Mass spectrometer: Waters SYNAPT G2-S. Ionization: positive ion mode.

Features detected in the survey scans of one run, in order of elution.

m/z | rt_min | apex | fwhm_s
256.129 | 13.41 | 3.4e2 | 46
133.070 | 13.41 | 2.8e2 | 83
677.493 | 13.41 | 2.5e2 | 36
297.217 | 13.44 | 4.4e2 | 107
159.060 | 13.44 | 4.0e2 | 17
164.096 | 13.44 | 3.6e2 | 109
113.084 | 13.44 | 3.1e2 | 32
147.073 | 13.44 | 2.6e2 | 64
326.380 | 13.44 | 2.1e2 | 21
679.424 | 13.47 | 4.0e2 | 34
273.166 | 13.47 | 3.9e2 | 59
397.276 | 13.47 | 3.6e2 | 11
205.119 | 13.47 | 3.3e2 | 41
577.219 | 13.47 | 2.4e2 | 23
663.451 | 13.47 | 2.4e2 | 15
685.487 | 13.47 | 2.2e2 | 17
327.082 | 13.51 | 4.3e2 | 19
183.119 | 13.51 | 3.5e2 | 43
425.333 | 13.51 | 3.2e2 | 15
84.073 | 13.51 | 2.1e2 | 28
234.149 | 13.51 | 1.7e2 | 15
81.037 | 13.56 | 4.4e2 | 47
535.354 | 13.56 | 3.8e2 | 13
284.237 | 13.56 | 3.4e2 | 53
619.407 | 13.56 | 2.9e2 | 19
114.085 | 13.56 | 2.2e2 | 11
222.167 | 13.60 | 3.6e2 | 64
197.123 | 13.60 | 3.6e2 | 31
121.057 | 13.60 | 3.5e2 | 29
245.149 | 13.60 | 3.4e2 | 44
150.060 | 13.60 | 3.2e2 | 13
762.606 | 13.60 | 3.0e2 | 23
538.180 | 13.60 | 2.9e2 | 21
156.127 | 13.60 | 2.9e2 | 23
598.471 | 13.60 | 2.4e2 | 25
451.184 | 13.60 | 2.2e2 | 21
219.173 | 13.60 | 1.9e2 | 21
720.554 | 13.63 | 4.3e2 | 23
191.107 | 13.63 | 4.1e2 | 45
484.264 | 13.63 | 4.1e2 | 53
658.498 | 13.63 | 3.9e2 | 27
257.149 | 13.63 | 3.8e2 | 15
761.621 | 13.63 | 3.3e2 | 29
365.208 | 13.63 | 3.1e2 | 40
818.395 | 13.63 | 3.1e2 | 47
245.113 | 13.63 | 2.9e2 | 8
615.471 | 13.63 | 2.7e2 | 23
565.534 | 13.63 | 2.0e2 | 67
127.081 | 13.66 | 4.2e2 | 48
200.088 | 13.66 | 4.0e2 | 81
747.577 | 13.66 | 3.9e2 | 55
592.145 | 13.66 | 3.1e2 | 13
591.235 | 13.66 | 3.0e2 | 25
684.601 | 13.66 | 3.0e2 | 74
552.522 | 13.66 | 2.6e2 | 32
419.322 | 13.66 | 2.4e2 | 29
467.383 | 13.70 | 4.0e2 | 42
242.114 | 13.70 | 3.3e2 | 25
110.077 | 13.70 | 2.4e2 | 30
789.642 | 13.73 | 3.7e2 | 31
599.463 | 13.73 | 3.6e2 | 27
284.295 | 13.73 | 3.4e2 | 47
427.286 | 13.73 | 3.2e2 | 61
700.588 | 13.73 | 3.1e2 | 25
186.072 | 13.73 | 2.7e2 | 75
451.311 | 13.73 | 2.6e2 | 29
262.175 | 13.73 | 2.3e2 | 34
68.043 | 13.79 | 4.4e2 | 21
479.283 | 13.79 | 3.7e2 | 32
703.570 | 13.79 | 3.7e2 | 54
312.326 | 13.79 | 3.4e2 | 36
96.060 | 13.79 | 2.9e2 | 51
457.301 | 13.79 | 2.7e2 | 27
150.071 | 13.79 | 2.6e2 | 15
235.128 | 13.79 | 2.5e2 | 19
717.527 | 13.79 | 2.2e2 | 19
208.116 | 13.82 | 4.1e2 | 72
139.080 | 13.82 | 3.3e2 | 123
69.037 | 13.82 | 2.8e2 | 25
402.364 | 13.82 | 2.6e2 | 21
322.182 | 13.82 | 2.5e2 | 38
387.143 | 13.82 | 1.5e2 | 17
548.944 | 13.85 | 4.2e2 | 15
332.333 | 13.85 | 3.2e2 | 21
537.183 | 13.85 | 3.2e2 | 32
824.349 | 13.85 | 2.3e2 | 36
82.058 | 13.85 | 2.3e2 | 29
122.091 | 13.85 | 2.2e2 | 15
234.133 | 13.85 | 2.1e2 | 30
176.100 | 13.88 | 4.4e2 | 64
677.461 | 13.88 | 4.3e2 | 21
150.060 | 13.88 | 4.0e2 | 26
658.495 | 13.88 | 3.6e2 | 57
177.072 | 13.88 | 3.2e2 | 73
244.129 | 13.92 | 3.7e2 | 44
271.097 | 13.92 | 3.4e2 | 17
162.082 | 13.92 | 3.0e2 | 35
261.146 | 13.92 | 2.4e2 | 23
180.144 | 13.92 | 2.1e2 | 9
201.109 | 13.97 | 4.0e2 | 34
